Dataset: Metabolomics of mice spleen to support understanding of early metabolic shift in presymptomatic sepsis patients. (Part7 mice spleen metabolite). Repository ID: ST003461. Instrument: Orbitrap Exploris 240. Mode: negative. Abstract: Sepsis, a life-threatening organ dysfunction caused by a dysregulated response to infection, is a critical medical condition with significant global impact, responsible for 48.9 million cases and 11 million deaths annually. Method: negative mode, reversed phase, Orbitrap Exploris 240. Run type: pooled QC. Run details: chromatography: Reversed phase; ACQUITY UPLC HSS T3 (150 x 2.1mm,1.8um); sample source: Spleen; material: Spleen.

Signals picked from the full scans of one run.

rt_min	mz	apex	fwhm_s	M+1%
5.13	112.040	5.7e4	3	-
5.14	478.129	2.4e5	3	-
5.14	326.997	2.2e5	3	-
5.14	301.050	2.1e5	3	-
5.14	494.142	2.0e5	2	-
5.14	554.222	1.9e5	3	-
5.14	317.094	1.6e5	3	-
5.14	290.013	1.5e5	3	-
5.14	190.018	1.4e5	3	-
5.14	328.994	1.3e5	3	-
5.14	488.158	1.3e5	3	-
5.14	342.052	7.2e4	3	-
5.14	334.023	7.1e4	3	-
5.14	293.018	6.9e4	3	-
5.14	269.112	6.4e4	3	-
5.14	428.215	6.4e4	3	-
5.14	404.005	6.3e4	3	-
5.14	348.995	6.0e4	3	-
5.14	359.230	6.0e4	3	-
5.15	327.987	4.1e5	3	-
5.15	300.042	2.6e5	3	-
5.15	291.021	2.2e5	3	-
5.15	385.257	1.7e5	3	-
5.15	456.168	1.3e5	2	-
5.15	332.147	1.2e5	3	-
5.15	414.034	9.6e4	3	-
5.15	344.052	9.1e4	3	-
5.15	393.178	6.8e4	3	-
5.15	359.024	6.6e4	3	-
5.15	446.980	6.1e4	3	-
5.16	294.110	4.6e5	3	13
5.16	237.088	4.1e5	3	8
5.16	376.066	3.2e5	3	15
5.16	423.037	1.7e5	3	-
5.16	309.113	1.4e5	3	-
5.16	378.039	1.2e5	3	-
5.16	128.878	1.2e5	7	-
5.16	413.009	9.6e4	3	-
5.16	402.980	7.7e4	3	-
5.16	189.858	7.6e4	17	-
5.16	366.215	6.7e4	3	-
5.16	207.837	6.5e4	7	-
5.17	303.084	8.1e4	2	-
5.17	273.065	5.6e4	5	-
5.18	256.955	1.2e5	37	-
5.18	465.210	1.1e5	4	26
5.20	212.104	3.9e5	3	10
5.20	365.071	3.6e5	3	10
5.20	375.943	3.5e5	3	15
5.20	385.972	3.4e5	3	17
5.20	397.008	3.0e5	3	-
5.20	337.137	2.1e5	3	-
5.20	287.055	2.1e5	3	-
5.20	319.066	2.0e5	3	-
5.20	320.146	1.7e5	3	-
5.20	503.165	1.7e5	3	-
5.20	413.917	1.7e5	3	-
5.20	411.920	1.6e5	3	-
5.20	343.198	1.5e5	3	-
5.20	367.048	8.1e4	3	-
5.20	419.063	8.0e4	3	-
5.20	399.008	7.8e4	3	-
5.20	252.076	7.7e4	3	-
5.20	289.052	6.9e4	3	-
5.20	242.115	6.6e4	3	-
5.21	288.156	9.4e4	3	-
5.21	858.456	7.6e4	3	-
5.21	457.194	6.4e4	2	-
5.21	351.028	6.0e4	3	-
5.21	315.168	5.9e4	3	-
5.22	522.269	7.6e4	3	-
5.22	373.173	6.1e4	3	-
5.23	553.238	2.3e5	3	22
5.23	219.845	1.1e5	11	-
5.23	459.997	8.8e4	3	-
5.23	221.842	8.0e4	12	-
5.23	789.452	5.7e4	3	80
5.24	308.125	4.3e5	3	13
5.24	324.097	3.7e5	3	-
5.24	329.220	3.5e5	3	16
5.24	288.120	2.2e5	3	-
5.24	351.116	1.6e5	3	-
5.24	326.094	1.1e5	3	-
5.24	432.964	7.7e4	3	-
5.24	289.034	7.6e4	3	-
5.25	313.971	4.4e5	3	-
5.25	474.142	2.5e5	3	-
5.25	287.034	2.3e5	3	-
5.25	286.026	2.3e5	3	-
5.25	466.110	2.3e5	3	-
5.25	277.005	1.7e5	3	-
5.25	275.997	1.6e5	3	-
5.25	312.982	1.3e5	3	-
5.25	742.320	1.2e5	3	-
5.25	303.078	1.0e5	3	-
5.25	314.979	9.2e4	3	-
5.25	143.119	8.9e4	3	-
5.25	255.096	8.8e4	3	-
5.25	389.990	8.5e4	3	-
5.25	334.980	7.8e4	3	-
5.25	330.036	7.3e4	3	-
5.25	355.235	6.7e4	4	-
5.25	400.018	6.5e4	7	-
5.25	315.968	6.4e4	3	-
5.26	454.206	4.1e5	3	-
5.26	412.020	3.7e5	3	15
5.26	302.066	3.3e5	3	-
5.26	329.085	2.4e5	3	-
5.26	371.071	1.8e5	3	-
5.26	334.077	1.5e5	3	-
5.26	343.199	1.4e5	4	-
5.26	366.014	1.1e5	3	-
5.26	449.215	1.0e5	3	-
5.26	257.078	8.7e4	3	-
5.26	304.063	8.7e4	3	-
5.26	401.990	8.6e4	3	-
5.26	511.945	6.2e4	3	-
5.27	411.012	3.0e5	3	-
5.27	362.042	1.6e5	3	-
5.27	400.983	1.2e5	4	-
5.27	725.846	1.2e5	3	74
5.27	390.955	1.1e5	3	34
5.28	346.162	1.8e5	3	13
5.28	908.476	1.4e5	3	49
5.28	352.013	5.6e4	3	-
5.30	215.869	2.6e5	5	-
5.30	125.873	2.4e5	3	-
5.30	229.874	1.8e5	5	-
5.30	217.866	1.6e5	4	-
5.30	127.870	1.6e5	3	-
5.30	137.899	1.5e5	5	-
5.30	211.918	1.1e5	5	-
5.30	197.902	1.0e5	4	-
5.30	249.136	7.9e4	3	-
5.30	238.858	7.7e4	17	-
5.30	123.902	6.1e4	4	-
5.31	344.183	4.3e5	3	-
5.31	396.026	2.2e5	3	-
5.31	385.997	2.2e5	3	-
5.31	331.178	2.1e5	3	-
5.31	375.969	2.0e5	3	-
5.31	357.961	1.4e5	3	-
5.31	377.965	1.2e5	3	-
5.31	321.985	9.4e4	3	-
5.31	387.994	7.6e4	2	-
5.31	332.014	6.8e4	3	-
5.32	233.097	3.9e5	3	10
5.32	659.302	2.5e5	3	25
5.33	315.065	5.0e5	3	-
5.33	341.013	4.6e5	3	12
5.33	342.002	4.4e5	3	-
5.33	305.036	4.1e5	3	11
5.33	314.057	2.2e5	3	-
5.33	460.995	1.5e5	3	19
5.33	331.109	1.5e5	3	-
5.33	304.028	1.4e5	3	-
5.33	358.067	1.3e5	3	-
5.33	216.137	1.3e5	3	-
5.33	329.133	1.2e5	3	-
5.33	485.207	1.2e5	3	-
5.33	356.068	1.2e5	3	-
5.33	317.065	1.1e5	3	-
5.33	558.272	1.1e5	3	-
5.33	365.135	1.1e5	3	-
5.33	364.019	1.0e5	3	-
5.33	368.032	8.9e4	3	-
5.33	171.150	8.8e4	3	-
5.33	349.120	8.1e4	3	-
5.33	348.039	7.8e4	3	-
5.33	383.052	7.4e4	3	-
5.33	359.230	6.2e4	3	-
5.33	419.030	6.1e4	3	-
5.33	319.061	5.7e4	3	-
5.34	213.088	2.2e5	3	-
5.34	597.211	1.0e5	3	-
5.34	308.102	9.9e4	3	-
5.34	485.183	6.9e4	3	-
5.35	295.094	4.7e5	3	-
5.35	357.214	4.3e5	3	-
5.35	613.136	2.6e5	3	-
5.35	649.113	2.2e5	3	-
5.35	277.083	1.8e5	3	-
5.35	381.155	1.5e5	3	12
5.35	471.946	1.4e5	2	-
5.35	412.064	1.2e5	3	-
5.35	332.147	9.7e4	3	-
5.35	386.118	8.3e4	3	-
5.35	459.998	7.0e4	3	-
5.35	806.472	7.0e4	3	67
5.36	389.168	5.2e5	3	19
5.36	444.002	3.7e5	3	-
5.36	488.999	3.2e5	3	20
5.36	478.971	2.4e5	3	12
5.36	468.942	2.3e5	3	-
5.36	469.949	2.0e5	3	-
5.36	433.973	1.8e5	3	-
5.36	485.005	1.4e5	3	-
5.36	316.152	1.3e5	2	-
5.36	387.189	1.2e5	3	-
5.36	774.448	1.1e5	3	72
